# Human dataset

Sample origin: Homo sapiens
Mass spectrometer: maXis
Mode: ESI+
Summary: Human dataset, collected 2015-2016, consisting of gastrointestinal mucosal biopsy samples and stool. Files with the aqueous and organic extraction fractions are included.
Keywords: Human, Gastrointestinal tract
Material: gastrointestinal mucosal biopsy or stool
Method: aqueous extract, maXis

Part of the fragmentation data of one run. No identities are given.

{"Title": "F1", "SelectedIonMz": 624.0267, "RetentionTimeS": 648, "data": [[622.022, 1.000], [540.000, 0.152], [477.982, 0.068], [558.009, 0.046], [393.967, 0.036], [475.988, 0.034], [455.981, 0.030], [413.969, 0.026], [415.967, 0.026], [624.029, 0.024]]}

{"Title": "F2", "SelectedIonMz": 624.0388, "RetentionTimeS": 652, "data": [[622.034, 1.000], [540.010, 0.112], [477.992, 0.051], [558.019, 0.043], [475.996, 0.038], [393.972, 0.029], [455.991, 0.026], [624.037, 0.023], [415.975, 0.022], [413.982, 0.022], [331.956, 0.021]]}

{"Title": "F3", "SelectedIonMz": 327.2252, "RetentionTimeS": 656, "data": [[145.100, 1.000], [186.222, 0.982], [211.141, 0.947], [133.101, 0.902], [171.112, 0.830], [209.129, 0.813], [201.159, 0.795], [93.076, 0.670], [50.960, 0.661], [163.145, 0.652], [304.193, 0.652], [249.180, 0.643], [95.089, 0.616], [179.067, 0.616]]}

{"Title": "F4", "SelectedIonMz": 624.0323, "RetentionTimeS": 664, "data": [[622.029, 1.000], [540.004, 0.136], [477.988, 0.052], [558.015, 0.040], [624.032, 0.030], [475.992, 0.027], [393.969, 0.023], [413.976, 0.022], [415.972, 0.021], [331.953, 0.021], [455.987, 0.021]]}

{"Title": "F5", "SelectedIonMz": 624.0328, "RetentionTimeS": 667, "data": [[622.029, 1.000], [540.006, 0.152], [477.989, 0.059], [558.015, 0.054], [475.990, 0.048], [393.971, 0.043], [415.970, 0.034], [455.987, 0.033], [624.031, 0.022], [413.975, 0.021], [541.008, 0.021]]}

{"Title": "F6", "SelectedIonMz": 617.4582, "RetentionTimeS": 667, "data": [[617.459, 1.000], [540.005, 0.316], [475.992, 0.120], [477.987, 0.109], [393.975, 0.101], [558.020, 0.087], [133.084, 0.080], [455.989, 0.069], [301.134, 0.061], [102.071, 0.058], [479.266, 0.058], [353.958, 0.056], [413.977, 0.053], [290.039, 0.050]]}

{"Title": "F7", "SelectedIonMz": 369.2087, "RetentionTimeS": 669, "data": [[369.208, 1.000], [101.060, 0.292], [110.975, 0.182], [119.082, 0.155], [245.080, 0.151], [90.009, 0.149], [245.139, 0.147], [231.089, 0.134], [155.039, 0.130], [211.062, 0.130], [133.108, 0.129], [94.071, 0.125], [128.964, 0.125], [109.099, 0.123]]}

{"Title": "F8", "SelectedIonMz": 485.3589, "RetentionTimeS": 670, "data": [[485.358, 1.000], [369.206, 0.152], [191.004, 0.142], [327.241, 0.095], [134.997, 0.093], [281.125, 0.091], [218.065, 0.090], [325.135, 0.090], [181.010, 0.086], [426.209, 0.086], [264.879, 0.083], [106.062, 0.082], [127.014, 0.082], [265.005, 0.082]]}

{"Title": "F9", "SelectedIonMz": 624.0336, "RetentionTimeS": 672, "data": [[622.029, 1.000], [540.006, 0.140], [477.988, 0.052], [558.015, 0.044], [393.971, 0.037], [455.990, 0.033], [413.975, 0.033], [475.992, 0.032], [624.033, 0.029], [415.972, 0.023], [331.954, 0.021]]}

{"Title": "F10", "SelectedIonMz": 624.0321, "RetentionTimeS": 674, "data": [[622.028, 1.000], [540.005, 0.112], [477.989, 0.051], [558.016, 0.041], [455.986, 0.031], [624.032, 0.027], [475.991, 0.025], [393.969, 0.023], [331.953, 0.021]]}

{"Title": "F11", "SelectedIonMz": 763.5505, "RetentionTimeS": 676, "data": [[763.549, 1.000], [184.068, 0.141], [721.945, 0.085], [177.115, 0.073], [449.917, 0.062], [485.316, 0.060], [142.119, 0.059], [693.387, 0.058], [254.143, 0.056], [593.197, 0.056], [110.060, 0.055], [421.156, 0.053], [469.814, 0.053], [286.085, 0.052]]}

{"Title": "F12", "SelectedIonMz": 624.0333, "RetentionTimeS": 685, "data": [[622.029, 1.000], [540.006, 0.144], [558.015, 0.060], [477.989, 0.049], [475.993, 0.037], [393.969, 0.036], [455.986, 0.033], [624.032, 0.027], [331.953, 0.023], [415.971, 0.023], [541.007, 0.021]]}

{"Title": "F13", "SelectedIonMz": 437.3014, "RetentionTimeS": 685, "data": [[169.025, 1.000], [112.999, 0.795], [141.958, 0.205], [142.005, 0.184], [174.985, 0.163], [193.048, 0.158], [156.996, 0.147], [169.054, 0.128], [131.968, 0.123], [349.188, 0.115], [233.103, 0.114], [331.218, 0.112], [170.034, 0.108], [139.052, 0.106]]}

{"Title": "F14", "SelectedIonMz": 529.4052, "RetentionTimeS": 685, "data": [[529.406, 1.000], [526.383, 0.135], [313.202, 0.099], [105.143, 0.095], [147.040, 0.079], [293.199, 0.076], [442.121, 0.076], [527.671, 0.076], [237.126, 0.075], [184.077, 0.071], [111.118, 0.069], [332.240, 0.069], [281.124, 0.068], [454.910, 0.066]]}

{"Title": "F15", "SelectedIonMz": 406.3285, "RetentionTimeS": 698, "data": [[360.321, 1.000], [361.327, 0.393], [406.328, 0.358], [371.225, 0.171], [169.026, 0.153], [389.233, 0.130], [184.070, 0.124], [189.896, 0.122], [212.010, 0.107], [301.981, 0.099], [372.173, 0.099], [121.103, 0.098], [249.117, 0.093], [172.013, 0.092]]}

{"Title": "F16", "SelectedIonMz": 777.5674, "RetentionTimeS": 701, "data": [[777.567, 1.000], [406.333, 0.073], [233.781, 0.072], [379.085, 0.071], [236.986, 0.066], [525.186, 0.063], [579.088, 0.063], [139.003, 0.062], [177.114, 0.062], [128.971, 0.061], [375.228, 0.060], [157.145, 0.059], [151.061, 0.058], [184.074, 0.058]]}

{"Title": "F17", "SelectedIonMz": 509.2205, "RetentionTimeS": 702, "data": [[509.221, 1.000], [169.024, 0.050], [112.998, 0.038], [234.127, 0.029], [187.031, 0.026], [265.164, 0.020], [373.201, 0.019], [152.994, 0.018], [240.952, 0.018], [396.470, 0.018], [484.161, 0.018], [170.038, 0.018], [147.047, 0.017], [221.014, 0.017]]}

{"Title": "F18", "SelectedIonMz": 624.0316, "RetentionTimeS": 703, "data": [[622.029, 1.000], [540.005, 0.137], [558.014, 0.052], [477.988, 0.043], [475.990, 0.037], [393.969, 0.036], [624.033, 0.034], [413.977, 0.032], [455.987, 0.031], [415.971, 0.021]]}

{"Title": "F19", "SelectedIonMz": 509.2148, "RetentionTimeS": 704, "data": [[509.214, 1.000], [395.354, 0.106], [169.021, 0.073], [507.447, 0.073], [327.245, 0.049], [264.103, 0.047], [194.926, 0.045], [95.085, 0.044], [208.027, 0.044], [357.233, 0.044], [280.073, 0.042], [333.208, 0.041], [109.112, 0.040], [169.047, 0.040]]}

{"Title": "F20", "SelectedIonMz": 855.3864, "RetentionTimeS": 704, "data": [[855.385, 1.000], [395.161, 0.141], [109.024, 0.140], [184.067, 0.138], [197.081, 0.128], [767.349, 0.115], [221.069, 0.090], [760.322, 0.083], [343.213, 0.082], [471.197, 0.082], [333.132, 0.076], [124.075, 0.074], [181.082, 0.074], [267.120, 0.073]]}

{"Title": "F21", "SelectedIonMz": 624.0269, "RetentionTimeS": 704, "data": [[622.022, 1.000], [539.999, 0.113], [477.984, 0.059], [475.987, 0.035], [558.011, 0.033], [393.964, 0.032], [455.981, 0.025], [331.950, 0.022]]}

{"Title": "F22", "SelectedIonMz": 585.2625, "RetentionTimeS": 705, "data": [[299.134, 1.000], [300.141, 0.242], [558.013, 0.205], [301.146, 0.094], [188.096, 0.076], [161.060, 0.073], [334.141, 0.073], [117.083, 0.070], [286.129, 0.069], [282.901, 0.066], [257.236, 0.064], [147.105, 0.063], [466.183, 0.062], [123.996, 0.060]]}

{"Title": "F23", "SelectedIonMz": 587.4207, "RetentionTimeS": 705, "data": [[587.421, 1.000], [299.124, 0.484], [300.125, 0.229], [415.134, 0.085], [166.080, 0.075], [557.999, 0.075], [271.126, 0.069], [144.072, 0.065], [389.203, 0.062], [163.099, 0.059], [199.135, 0.059], [512.034, 0.059], [177.103, 0.057], [271.154, 0.056]]}

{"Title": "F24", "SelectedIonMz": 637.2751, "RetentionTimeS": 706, "data": [[581.213, 1.000], [525.155, 0.351], [637.276, 0.348], [337.007, 0.340], [393.068, 0.325], [582.219, 0.309], [526.158, 0.118], [469.096, 0.101], [148.115, 0.077], [239.034, 0.074], [394.069, 0.074], [583.219, 0.056], [147.112, 0.042], [470.093, 0.041]]}

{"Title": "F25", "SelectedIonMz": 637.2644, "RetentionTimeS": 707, "data": [[581.205, 1.000], [393.062, 0.490], [337.002, 0.414], [525.146, 0.402], [582.208, 0.322], [637.264, 0.247], [469.089, 0.121], [526.149, 0.114], [147.106, 0.093], [583.210, 0.091], [394.064, 0.080], [338.010, 0.074], [239.034, 0.044], [295.092, 0.040]]}

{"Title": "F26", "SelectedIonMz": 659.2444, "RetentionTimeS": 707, "data": [[659.244, 1.000], [179.108, 0.048], [184.009, 0.035], [391.140, 0.035], [188.002, 0.035], [639.288, 0.034], [583.204, 0.032], [144.069, 0.028], [236.115, 0.026], [124.075, 0.026], [133.113, 0.025], [261.155, 0.025], [463.224, 0.024], [184.981, 0.024]]}

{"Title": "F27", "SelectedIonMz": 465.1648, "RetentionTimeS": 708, "data": [[465.166, 1.000], [169.014, 0.504], [112.992, 0.386], [170.018, 0.120], [147.035, 0.086], [406.877, 0.076], [97.093, 0.071], [157.041, 0.071], [236.176, 0.071], [302.988, 0.071], [349.212, 0.070], [139.020, 0.069], [233.957, 0.069], [400.031, 0.068]]}

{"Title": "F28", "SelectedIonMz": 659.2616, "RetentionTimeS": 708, "data": [[659.261, 1.000], [166.081, 0.105], [133.081, 0.104], [347.217, 0.086], [541.253, 0.085], [353.235, 0.080], [332.246, 0.077], [575.096, 0.073], [144.080, 0.069], [201.074, 0.062], [267.919, 0.060], [305.236, 0.060], [199.089, 0.058], [351.208, 0.058]]}

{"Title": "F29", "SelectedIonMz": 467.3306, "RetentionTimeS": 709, "data": [[112.996, 1.000], [169.019, 0.855], [465.176, 0.179], [171.820, 0.083], [207.927, 0.083], [347.215, 0.082], [269.070, 0.077], [94.988, 0.073], [191.022, 0.073], [185.107, 0.070], [274.986, 0.070], [206.962, 0.069], [465.348, 0.069], [204.889, 0.067]]}

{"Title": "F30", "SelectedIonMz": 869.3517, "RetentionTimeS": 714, "data": [[869.351, 1.000], [219.053, 0.112], [437.166, 0.104], [765.706, 0.101], [567.123, 0.100], [297.170, 0.096], [307.105, 0.096], [427.141, 0.095], [198.080, 0.094], [429.219, 0.093], [397.152, 0.085], [373.168, 0.083], [483.197, 0.083], [197.079, 0.081]]}

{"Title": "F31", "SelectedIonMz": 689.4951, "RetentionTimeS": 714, "data": [[689.495, 1.000], [331.199, 0.126], [505.331, 0.083], [162.085, 0.059], [640.963, 0.058], [509.106, 0.055], [142.010, 0.052], [190.116, 0.052], [201.093, 0.052], [163.902, 0.051], [503.310, 0.051], [511.315, 0.051], [199.097, 0.050], [488.997, 0.050]]}

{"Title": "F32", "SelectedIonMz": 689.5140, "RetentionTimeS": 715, "data": [[689.518, 1.000], [389.257, 0.075], [505.332, 0.072], [146.092, 0.064], [144.014, 0.059], [212.126, 0.059], [206.070, 0.058], [397.080, 0.058], [166.088, 0.056], [687.491, 0.056], [230.787, 0.053], [353.109, 0.053], [146.111, 0.051], [475.878, 0.050]]}

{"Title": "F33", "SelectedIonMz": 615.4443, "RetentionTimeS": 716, "data": [[615.443, 1.000], [157.021, 0.045], [301.151, 0.045], [188.101, 0.044], [464.234, 0.044], [469.258, 0.044], [293.220, 0.043], [389.944, 0.043], [415.263, 0.043], [274.947, 0.042], [154.086, 0.040], [235.797, 0.040], [505.343, 0.039], [613.392, 0.039]]}

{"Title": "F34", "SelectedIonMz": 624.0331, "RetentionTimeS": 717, "data": [[622.029, 1.000], [540.005, 0.138], [477.988, 0.053], [558.017, 0.040], [455.987, 0.031], [393.970, 0.030], [624.032, 0.027], [475.992, 0.023], [413.975, 0.021]]}

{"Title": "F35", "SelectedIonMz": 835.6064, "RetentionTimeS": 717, "data": [[835.610, 1.000], [184.070, 0.104], [623.231, 0.065], [101.072, 0.059], [485.785, 0.059], [659.048, 0.057], [465.734, 0.053], [833.586, 0.053], [425.193, 0.052], [493.469, 0.050], [510.313, 0.050], [310.195, 0.049], [543.917, 0.049], [641.364, 0.049]]}

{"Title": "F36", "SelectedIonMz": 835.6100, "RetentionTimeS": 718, "data": [[835.612, 1.000], [776.598, 0.064], [197.230, 0.056], [295.150, 0.056], [371.230, 0.056], [752.491, 0.056], [576.866, 0.055], [412.827, 0.054], [510.294, 0.054], [146.094, 0.052], [276.845, 0.050], [661.351, 0.048], [780.057, 0.047], [185.128, 0.046]]}

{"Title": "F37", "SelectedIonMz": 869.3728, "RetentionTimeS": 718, "data": [[869.372, 1.000], [219.064, 0.255], [465.201, 0.123], [455.191, 0.120], [377.161, 0.092], [427.159, 0.089], [269.737, 0.088], [197.078, 0.085], [110.031, 0.083], [279.084, 0.081], [520.662, 0.081], [736.006, 0.081], [148.124, 0.079], [328.227, 0.079]]}

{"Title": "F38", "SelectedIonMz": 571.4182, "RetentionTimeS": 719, "data": [[571.416, 1.000], [453.229, 0.059], [393.803, 0.050], [133.095, 0.044], [124.083, 0.043], [146.091, 0.043], [563.420, 0.041], [102.063, 0.040], [529.366, 0.040], [320.794, 0.036], [420.064, 0.036], [144.072, 0.035], [185.897, 0.035], [140.960, 0.033]]}

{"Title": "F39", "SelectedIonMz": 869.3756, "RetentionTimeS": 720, "data": [[869.375, 1.000], [197.082, 0.206], [198.085, 0.160], [219.063, 0.115], [865.631, 0.105], [191.030, 0.101], [866.627, 0.100], [269.140, 0.096], [427.155, 0.095], [371.181, 0.075], [623.633, 0.074], [434.266, 0.073], [455.191, 0.073], [267.128, 0.071]]}

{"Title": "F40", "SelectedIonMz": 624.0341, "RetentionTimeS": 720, "data": [[622.029, 1.000], [540.006, 0.161], [558.017, 0.061], [477.989, 0.053], [413.977, 0.035], [393.970, 0.034], [624.032, 0.034], [475.993, 0.034], [455.987, 0.030], [415.973, 0.022], [541.009, 0.020]]}

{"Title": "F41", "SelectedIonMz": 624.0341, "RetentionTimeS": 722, "data": [[622.030, 1.000], [540.006, 0.124], [477.988, 0.046], [558.016, 0.042], [393.969, 0.037], [475.992, 0.033], [624.033, 0.027], [455.986, 0.025], [415.972, 0.024], [331.954, 0.020]]}

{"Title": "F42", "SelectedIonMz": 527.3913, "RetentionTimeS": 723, "data": [[527.390, 1.000], [393.295, 0.115], [98.923, 0.103], [364.035, 0.089], [156.984, 0.087], [343.261, 0.086], [354.297, 0.086], [152.037, 0.084], [170.007, 0.083], [133.084, 0.082], [264.281, 0.082], [395.763, 0.079], [171.053, 0.078], [398.250, 0.078]]}

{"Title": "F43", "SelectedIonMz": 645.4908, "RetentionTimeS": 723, "data": [[645.490, 1.000], [177.111, 0.123], [509.302, 0.094], [317.155, 0.078], [221.110, 0.075], [473.302, 0.074], [346.898, 0.071], [350.871, 0.071], [306.948, 0.070], [133.088, 0.069], [232.130, 0.067], [144.076, 0.066], [184.088, 0.066], [409.257, 0.065]]}

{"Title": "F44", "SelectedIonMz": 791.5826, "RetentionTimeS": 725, "data": [[791.583, 1.000], [184.073, 0.211], [185.076, 0.121], [789.566, 0.065], [265.154, 0.059], [606.571, 0.056], [441.119, 0.053], [122.022, 0.048], [146.924, 0.048], [789.532, 0.047], [451.242, 0.047], [125.002, 0.046], [409.008, 0.046], [289.255, 0.044]]}

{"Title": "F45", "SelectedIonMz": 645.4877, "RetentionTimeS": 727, "data": [[645.488, 1.000], [166.089, 0.214], [509.319, 0.152], [235.791, 0.150], [283.868, 0.131], [419.331, 0.127], [196.090, 0.119], [416.385, 0.113], [387.181, 0.108], [582.849, 0.106], [297.010, 0.102], [209.060, 0.098], [505.320, 0.098], [144.075, 0.095]]}

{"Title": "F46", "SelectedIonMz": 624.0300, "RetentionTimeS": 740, "data": [[622.028, 1.000], [540.005, 0.116], [477.988, 0.048], [558.015, 0.040], [475.991, 0.033], [393.969, 0.029], [455.986, 0.025], [413.975, 0.025], [415.969, 0.022]]}

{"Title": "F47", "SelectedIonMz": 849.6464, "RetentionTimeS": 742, "data": [[849.648, 1.000], [379.768, 0.119], [321.251, 0.112], [369.855, 0.099], [394.804, 0.099], [610.622, 0.097], [367.976, 0.094], [301.139, 0.090], [601.106, 0.090], [784.457, 0.090], [383.250, 0.088], [503.159, 0.088], [199.096, 0.087], [356.108, 0.085]]}

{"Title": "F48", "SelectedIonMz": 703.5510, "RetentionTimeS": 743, "data": [[703.547, 1.000], [184.083, 0.206], [284.816, 0.158], [393.311, 0.122], [300.798, 0.104], [317.173, 0.103], [478.952, 0.100], [235.952, 0.099], [325.928, 0.099], [588.154, 0.096], [115.086, 0.094], [97.068, 0.093], [393.364, 0.093], [509.874, 0.093]]}

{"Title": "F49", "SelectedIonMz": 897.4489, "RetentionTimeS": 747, "data": [[897.450, 1.000], [197.090, 0.070], [483.242, 0.057], [219.073, 0.052], [267.136, 0.051], [437.195, 0.043], [455.213, 0.041], [809.397, 0.032], [484.248, 0.027], [162.057, 0.024], [198.093, 0.023], [837.417, 0.020], [810.382, 0.019], [456.205, 0.019]]}

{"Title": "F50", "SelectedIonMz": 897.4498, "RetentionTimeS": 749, "data": [[897.450, 1.000], [219.073, 0.098], [197.090, 0.065], [483.241, 0.054], [465.231, 0.053], [455.208, 0.053], [267.134, 0.042], [307.128, 0.034], [198.091, 0.031], [109.033, 0.028], [809.394, 0.027], [395.187, 0.026], [466.232, 0.023], [377.174, 0.023]]}

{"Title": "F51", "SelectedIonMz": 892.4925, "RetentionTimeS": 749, "data": [[197.090, 1.000], [267.134, 0.769], [239.102, 0.206], [415.215, 0.155], [443.248, 0.116], [169.057, 0.112], [109.031, 0.109], [455.210, 0.108], [219.074, 0.088], [465.228, 0.088], [268.136, 0.082], [199.097, 0.071], [355.189, 0.063], [198.089, 0.062]]}

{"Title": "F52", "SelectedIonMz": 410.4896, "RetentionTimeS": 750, "data": [[410.491, 1.000], [113.005, 0.158], [327.238, 0.088], [214.265, 0.087], [163.010, 0.070], [238.081, 0.067], [376.340, 0.067], [125.974, 0.063], [177.135, 0.062], [211.049, 0.062], [139.019, 0.061], [256.311, 0.061], [216.025, 0.059], [165.098, 0.058]]}

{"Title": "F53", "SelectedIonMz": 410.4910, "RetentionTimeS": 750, "data": [[410.493, 1.000], [242.299, 0.131], [214.259, 0.125], [256.083, 0.099], [270.336, 0.099], [113.007, 0.085], [331.953, 0.080], [207.029, 0.076], [357.351, 0.076], [408.309, 0.076], [308.351, 0.074], [160.019, 0.073], [169.060, 0.073], [287.032, 0.073]]}

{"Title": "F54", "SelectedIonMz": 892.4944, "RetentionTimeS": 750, "data": [[197.090, 1.000], [267.134, 0.458], [239.101, 0.301], [443.246, 0.200], [455.211, 0.156], [169.057, 0.145], [465.239, 0.144], [268.139, 0.109], [198.091, 0.097], [240.104, 0.091], [219.077, 0.082], [109.035, 0.080], [347.868, 0.068], [450.218, 0.060]]}

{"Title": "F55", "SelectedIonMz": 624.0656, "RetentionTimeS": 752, "data": [[622.061, 1.000], [540.033, 0.133], [558.044, 0.055], [478.015, 0.053], [476.018, 0.031], [331.969, 0.029], [415.996, 0.028], [456.012, 0.028], [393.991, 0.027], [624.065, 0.026], [413.997, 0.025]]}

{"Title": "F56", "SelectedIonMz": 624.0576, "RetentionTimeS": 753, "data": [[622.053, 1.000], [540.026, 0.132], [478.007, 0.053], [558.036, 0.040], [393.986, 0.039], [624.053, 0.032], [476.011, 0.031], [456.004, 0.025], [415.985, 0.025], [331.966, 0.022], [413.991, 0.021]]}

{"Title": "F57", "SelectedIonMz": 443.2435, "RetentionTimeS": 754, "data": [[197.088, 1.000], [109.033, 0.259], [198.090, 0.150], [127.043, 0.103], [121.071, 0.068], [267.129, 0.055], [440.444, 0.055], [161.113, 0.053], [268.151, 0.053], [139.039, 0.052], [133.076, 0.051], [399.996, 0.051], [107.090, 0.049], [149.031, 0.049]]}

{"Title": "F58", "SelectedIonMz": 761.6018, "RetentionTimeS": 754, "data": [[761.603, 1.000], [184.078, 0.490], [393.313, 0.488], [394.309, 0.155], [146.095, 0.144], [184.099, 0.144], [505.433, 0.128], [300.068, 0.120], [402.760, 0.118], [283.269, 0.116], [759.351, 0.116], [528.564, 0.115], [353.959, 0.111], [147.101, 0.107]]}

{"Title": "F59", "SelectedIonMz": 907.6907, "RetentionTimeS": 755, "data": [[907.687, 1.000], [393.305, 0.202], [522.674, 0.178], [308.825, 0.162], [337.279, 0.152], [123.138, 0.151], [197.090, 0.135], [150.113, 0.133], [330.201, 0.133], [714.224, 0.133], [676.411, 0.129], [415.788, 0.123], [493.248, 0.123], [464.696, 0.121]]}

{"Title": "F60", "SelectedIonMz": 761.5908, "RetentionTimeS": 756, "data": [[761.593, 1.000], [393.308, 0.877], [184.078, 0.207], [394.312, 0.207], [303.895, 0.132], [389.353, 0.109], [648.473, 0.100], [616.344, 0.097], [124.084, 0.092], [381.346, 0.092], [487.253, 0.086], [513.197, 0.086], [701.148, 0.086], [154.922, 0.084]]}
